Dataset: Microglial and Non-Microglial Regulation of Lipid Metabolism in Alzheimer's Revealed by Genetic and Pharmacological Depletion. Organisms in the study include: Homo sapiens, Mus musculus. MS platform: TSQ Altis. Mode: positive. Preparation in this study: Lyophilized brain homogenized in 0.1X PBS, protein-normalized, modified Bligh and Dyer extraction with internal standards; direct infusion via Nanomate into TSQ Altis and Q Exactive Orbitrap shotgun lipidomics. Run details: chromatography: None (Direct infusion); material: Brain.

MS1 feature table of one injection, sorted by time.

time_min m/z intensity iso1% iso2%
5.60 987.2 2.3e5 97 -
5.60 969.3 2.2e5 - -
5.62 864.3 3.5e5 - -
5.62 661.9 3.4e5 - -
5.62 909.4 3.1e5 - -
5.62 616.4 3.1e5 - -
5.62 857.5 2.9e5 - -
5.62 989.0 2.9e5 - -
5.62 970.9 2.7e5 - -
5.62 976.9 2.6e5 - -
5.62 664.1 2.3e5 - -
5.62 601.8 2.2e5 - -
5.63 677.4 3.7e5 - -
5.63 915.2 3.4e5 - -
5.63 932.3 3.3e5 - -
5.63 845.1 3.3e5 - -
5.63 886.7 3.1e5 - -
5.63 725.9 3.1e5 - -
5.63 642.2 3.0e5 - -
5.63 903.0 3.0e5 - -
5.63 627.4 2.9e5 - -
5.63 618.3 2.7e5 - -
5.63 936.1 2.4e5 - -
5.63 937.9 2.1e5 - -
5.64 675.1 3.7e5 - -
5.64 709.9 3.5e5 - -
5.64 732.9 3.3e5 - -
5.64 891.0 3.0e5 - -
5.64 635.5 3.0e5 - -
5.64 903.5 3.0e5 - -
5.64 906.1 2.3e5 - -
5.66 634.6 3.3e5 - -
5.66 981.1 3.2e5 - -
5.66 629.0 3.1e5 - -
5.66 630.8 3.1e5 - -
5.66 852.0 2.9e5 - -
5.66 859.1 2.8e5 - -
5.66 972.1 2.7e5 - -
5.66 949.2 2.4e5 - -
5.67 614.8 3.7e5 - -
5.67 636.8 3.6e5 - -
5.67 657.6 3.4e5 - -
5.67 957.6 3.2e5 - -
5.67 734.8 3.0e5 - -
5.67 743.8 3.0e5 - -
5.67 881.0 2.8e5 - -
5.67 729.0 2.8e5 - -
5.67 646.5 2.6e5 - -
5.67 900.2 2.6e5 - -
5.67 654.1 2.1e5 - -
5.68 700.8 3.7e5 - -
5.68 831.6 3.7e5 - -
5.68 967.0 3.0e5 91 -
5.68 988.6 2.9e5 - -
5.68 905.5 2.9e5 - -
5.68 625.8 2.8e5 - -
5.68 943.1 2.5e5 - -
5.68 885.8 2.5e5 - -
5.68 971.3 1.8e5 - -
5.68 933.6 1.8e5 - -
5.70 657.1 3.0e5 - -
5.70 704.2 2.9e5 - -
5.70 713.8 2.8e5 - -
5.70 903.9 2.3e5 - -
5.71 893.4 3.2e5 - -
5.71 603.9 2.9e5 - -
5.71 623.5 2.8e5 - -
5.71 853.1 2.7e5 - -
5.71 995.9 2.7e5 - -
5.71 923.4 2.5e5 - -
5.71 939.0 2.1e5 - -
5.72 915.5 3.2e5 - -
5.72 921.7 2.9e5 - -
5.72 646.0 2.5e5 - -
5.72 974.6 2.5e5 - -
5.72 944.2 2.2e5 - -
5.74 966.4 3.4e5 - -
5.74 865.9 3.1e5 - -
5.74 624.5 3.1e5 - -
5.74 985.8 3.0e5 - -
5.74 642.7 3.0e5 - -
5.74 958.8 2.9e5 86 -
5.74 977.8 2.6e5 - -
5.75 949.6 3.6e5 - -
5.75 675.6 3.5e5 - -
5.75 900.7 3.5e5 - -
5.75 821.8 3.3e5 - -
5.75 662.8 3.0e5 - -
5.75 664.5 2.7e5 - -
5.75 976.0 1.9e5 - -
5.76 687.1 3.1e5 - -
5.76 997.8 3.0e5 - -
5.76 915.0 3.0e5 - -
5.76 662.0 2.8e5 - -
5.76 914.0 2.7e5 - -
5.76 629.9 2.7e5 - -
5.76 622.3 2.7e5 - -
5.76 886.3 2.6e5 - -
5.76 955.6 2.4e5 - -
5.76 982.9 2.3e5 - -
5.78 991.5 3.7e5 84 -
5.78 706.0 3.3e5 - -
5.78 987.7 3.0e5 - -
5.78 971.7 2.8e5 82 -
5.78 920.8 2.8e5 - -
5.78 878.2 2.6e5 - -
5.78 873.1 2.5e5 - -
5.78 887.2 2.5e5 - -
5.78 892.0 2.4e5 - -
5.78 899.0 2.4e5 - -
5.79 635.9 3.6e5 - -
5.79 896.0 3.1e5 - -
5.79 698.9 2.7e5 - -
5.79 648.0 2.1e5 - -
5.80 933.9 3.2e5 - -
5.80 703.4 3.1e5 - -
5.80 894.4 3.1e5 - -
5.80 904.6 2.9e5 - -
5.80 623.0 2.9e5 - -
5.80 989.4 2.8e5 - -
5.80 666.1 2.8e5 - -
5.80 673.6 2.8e5 - -
5.80 883.1 2.7e5 - -
5.82 910.2 3.6e5 - -
5.82 605.0 3.3e5 - -
5.82 714.9 3.1e5 74 -
5.82 671.4 3.0e5 - -
5.82 874.6 3.0e5 - -
5.82 867.0 2.3e5 - -
5.83 690.9 3.8e5 - -
5.83 878.6 3.6e5 - -
5.83 772.1 3.4e5 - -
5.83 609.1 3.4e5 - -
5.83 660.8 3.2e5 - -
5.83 608.2 3.0e5 - -
5.83 821.9 3.0e5 - -
5.83 919.2 3.0e5 - -
5.83 668.4 2.9e5 - -
5.83 688.3 2.9e5 - -
5.83 630.3 2.7e5 - -
5.83 923.2 2.6e5 - -
5.83 956.1 2.5e5 - -
5.83 957.1 2.5e5 - -
5.83 965.0 2.4e5 - -
5.83 948.2 2.0e5 - -
5.85 859.4 3.0e5 - -
5.85 611.4 2.9e5 - -
5.85 628.4 2.7e5 - -
5.86 643.3 3.4e5 - -
5.86 734.0 3.1e5 - -
5.86 862.1 2.9e5 - -
5.86 916.0 2.9e5 - -
5.86 938.8 2.4e5 - -
5.86 994.1 1.9e5 - -
5.87 884.9 3.4e5 - -
5.87 644.8 3.2e5 - -
5.87 706.5 3.0e5 - -
5.87 863.2 2.8e5 - -
5.87 662.3 2.8e5 - -
5.87 918.2 2.7e5 - -
5.87 719.5 2.7e5 - -
5.89 638.1 3.7e5 - -
5.89 907.7 3.6e5 - -
5.89 857.3 3.1e5 - -
5.89 685.4 2.8e5 - -
5.89 957.8 2.8e5 - -
5.89 988.3 2.8e5 83 -
5.89 970.5 2.8e5 - -
5.90 621.0 3.1e5 - -
5.90 958.3 3.0e5 - -
5.90 897.1 2.8e5 - -
5.90 648.5 2.7e5 - -
5.90 665.5 2.7e5 - -
5.90 880.9 2.7e5 - -
5.90 993.6 2.6e5 - -
5.90 940.2 2.6e5 - -
5.90 979.9 2.5e5 - -
5.91 728.9 3.7e5 - -
5.91 836.1 3.2e5 - -
5.91 728.0 3.1e5 - -
5.91 615.8 3.0e5 - -
5.91 676.1 2.8e5 - -
5.91 943.0 2.8e5 - -
5.91 645.7 2.8e5 - -
5.91 960.3 2.6e5 - -
5.91 912.9 2.3e5 - -
5.91 968.1 2.3e5 - -
5.93 640.4 3.6e5 - -
5.93 661.6 3.4e5 - -
5.93 911.2 3.4e5 - -
5.93 639.9 3.3e5 - -
5.93 859.8 3.3e5 - -
5.93 614.9 3.2e5 - -
5.93 676.3 3.1e5 - -
5.93 903.7 3.0e5 - -
5.93 956.6 2.8e5 - -
5.93 893.2 2.4e5 - -
5.94 866.7 3.5e5 - -
5.94 717.7 3.5e5 - -
5.94 608.8 3.2e5 - -
5.94 963.5 2.5e5 - -
5.94 906.0 2.2e5 - -
5.95 851.0 3.6e5 - -
5.95 898.2 3.5e5 - -
5.95 831.3 3.5e5 - -
5.95 638.5 3.4e5 - -
5.95 855.8 3.2e5 - -
5.95 685.0 3.1e5 - -
5.95 934.8 3.1e5 - -
5.95 938.6 3.0e5 - -
5.95 703.6 3.0e5 - -
5.95 982.1 2.9e5 - -
5.95 907.0 2.8e5 - -
5.95 901.0 2.7e5 - -
5.95 634.3 2.7e5 - -
5.97 674.5 3.7e5 - -
5.97 712.9 3.4e5 - -
5.97 717.2 3.3e5 - -
5.97 686.0 3.2e5 - -
5.97 927.5 3.2e5 - -
5.97 911.6 2.9e5 - -
5.97 891.1 2.8e5 - -
5.97 917.1 2.7e5 - -
5.97 995.5 2.7e5 - -
5.97 985.1 2.7e5 - -
5.97 654.1 2.7e5 - -
5.97 990.9 2.3e5 - -
5.98 745.6 3.7e5 - -
5.98 613.0 3.6e5 - -
5.98 662.8 3.6e5 - -
5.98 603.6 3.3e5 - -
5.98 982.6 3.0e5 - -
5.98 713.8 2.9e5 - -
5.98 644.4 2.8e5 - -
5.98 983.9 2.6e5 - -
5.98 904.2 2.6e5 - -
5.98 973.2 2.6e5 - -
5.98 999.0 2.5e5 - -
5.99 626.8 3.2e5 - -
5.99 607.9 3.1e5 - -
5.99 981.4 2.8e5 - -
5.99 975.7 2.5e5 - -
5.99 920.9 2.4e5 - -
5.99 949.5 2.3e5 - -
6.01 960.7 3.3e5 - -
6.01 862.3 3.1e5 - -
6.01 707.6 3.0e5 - -
6.01 962.8 3.0e5 - -
6.01 976.8 2.8e5 - -
6.01 921.9 2.5e5 - -
6.01 955.9 2.4e5 - -
6.02 823.1 3.6e5 - -
6.02 822.0 3.5e5 - -
6.02 821.0 3.5e5 - -
6.02 727.5 3.2e5 - -
6.02 678.6 3.1e5 - -
6.02 629.0 3.1e5 - -
6.03 846.1 3.5e5 - -
6.03 935.7 2.9e5 - -
6.03 955.3 2.9e5 - -
6.05 650.2 3.4e5 - -
6.05 973.5 2.8e5 94 -
6.05 655.5 2.7e5 - -
6.05 924.6 2.7e5 - -
6.05 969.7 2.6e5 - -
6.05 972.6 2.6e5 - -
6.05 965.0 2.3e5 - -
6.05 610.5 2.0e5 - -
6.06 928.7 3.0e5 - -
6.06 970.9 2.6e5 - -
6.06 652.0 2.5e5 - -
6.06 996.2 2.4e5 - -
6.06 981.9 2.2e5 - -
6.07 631.1 2.9e5 - -
6.07 719.7 2.8e5 - -
6.07 825.9 2.7e5 - -
6.07 983.0 2.5e5 - -
6.07 968.3 2.5e5 - -
6.07 875.0 2.4e5 - -
6.07 880.0 2.3e5 - -
6.07 609.6 2.0e5 - -
6.07 689.1 1.9e5 - -
6.09 829.7 3.4e5 - -
6.09 628.8 3.3e5 - -
6.09 634.0 3.1e5 - -
6.09 660.5 3.0e5 - -
6.10 896.2 3.7e5 - -
6.10 879.5 3.5e5 - -
6.10 641.2 3.5e5 - -
6.10 706.5 3.4e5 - -
6.10 905.2 2.9e5 - -
6.10 948.9 2.8e5 - -
6.10 938.2 2.7e5 - -
6.10 958.1 2.5e5 - -
6.10 975.3 2.3e5 - -
6.10 954.0 2.3e5 - -
6.11 702.2 3.4e5 - -
6.11 667.6 3.2e5 - -
6.11 674.5 3.2e5 - -
6.11 984.8 2.8e5 96 -
6.11 936.2 2.7e5 - -
6.11 862.0 2.6e5 - -
6.11 956.8 2.5e5 - -
6.13 613.3 3.4e5 - -
6.13 827.7 3.3e5 - -
6.13 691.8 3.1e5 - -
6.13 732.9 3.1e5 - -
6.13 704.8 3.0e5 - -
6.13 649.2 2.8e5 - -
6.13 906.1 2.8e5 - -
6.13 673.5 2.6e5 - -
6.14 751.3 3.7e5 - -
6.14 773.2 3.6e5 - -
6.14 720.0 3.5e5 - -
6.14 708.3 3.5e5 - -
6.14 658.5 3.0e5 - -
6.14 932.8 2.8e5 - -
6.14 986.7 2.7e5 - -
6.14 705.8 2.7e5 - -
6.15 676.8 3.2e5 - -
6.15 869.0 3.1e5 - -
6.15 729.8 3.0e5 - -
6.15 612.0 3.0e5 - -
6.15 927.1 2.9e5 - -
6.15 621.5 2.8e5 - -
6.15 989.1 2.7e5 - -
6.15 983.5 1.9e5 - -
6.17 675.0 3.6e5 - -
6.17 898.1 3.3e5 - -
6.17 675.7 3.1e5 - -
6.17 629.9 3.1e5 - -
6.17 626.7 3.1e5 - -
6.17 627.8 3.0e5 - -
6.17 659.2 2.8e5 - -
6.17 664.1 2.8e5 - -
6.17 957.8 2.7e5 - -
6.17 971.4 2.6e5 - -
6.17 610.6 2.6e5 - -
6.17 954.4 2.3e5 - -
6.17 902.0 2.0e5 - -
6.18 624.7 3.2e5 - -
6.18 674.0 3.2e5 - -
6.18 678.6 3.0e5 - -
6.18 612.8 2.8e5 - -
6.18 996.8 2.5e5 - -
6.18 994.1 2.1e5 - -
6.19 661.9 3.2e5 - -
6.19 934.0 2.7e5 - -
6.19 970.5 2.3e5 - -
6.19 956.6 2.2e5 - -
6.21 635.5 3.6e5 - -
6.21 910.1 3.5e5 - -
6.21 860.5 3.5e5 - -
6.21 661.1 3.4e5 - -
6.21 656.8 3.2e5 - -
6.21 602.0 3.0e5 - -
6.21 919.2 3.0e5 - -
6.21 916.1 3.0e5 - -
6.21 865.9 2.8e5 - -
6.21 875.6 2.8e5 - -
6.21 619.3 2.7e5 - -
6.21 989.0 2.7e5 - -
6.21 907.4 2.5e5 - -
6.22 608.2 3.4e5 - -
6.22 622.0 3.1e5 - -
6.22 913.0 3.1e5 - -
6.22 677.2 3.0e5 - -
6.22 688.6 3.0e5 - -
6.22 950.2 2.9e5 - -
6.22 843.3 2.8e5 - -
6.23 900.7 3.2e5 - -
6.23 698.1 2.9e5 - -
6.23 884.2 2.8e5 - -
6.23 990.1 2.8e5 - -
6.23 666.0 2.4e5 - -
6.23 759.9 2.4e5 - -
6.23 992.2 2.4e5 - -
6.25 876.5 3.6e5 89 -
6.25 640.7 3.2e5 - -
6.25 998.4 2.8e5 - -
6.26 869.6 3.6e5 - -
6.26 873.3 3.0e5 - -
6.26 654.8 2.7e5 - -
6.26 941.2 2.7e5 - -
6.27 827.7 3.8e5 - -
6.27 975.3 3.5e5 - -
6.27 690.1 3.4e5 - -
6.27 911.3 3.3e5 - -
6.27 919.6 3.0e5 87 -
6.27 890.9 2.8e5 - -
6.27 618.2 2.8e5 - -
6.27 671.5 2.7e5 - -
6.27 861.1 2.6e5 - -
6.27 990.8 2.5e5 - -
6.29 856.5 3.7e5 80 -
6.29 706.9 3.4e5 - -
6.29 904.6 3.2e5 - -
6.29 987.5 2.7e5 - -
6.30 643.7 3.6e5 - -
6.30 725.8 3.0e5 - -
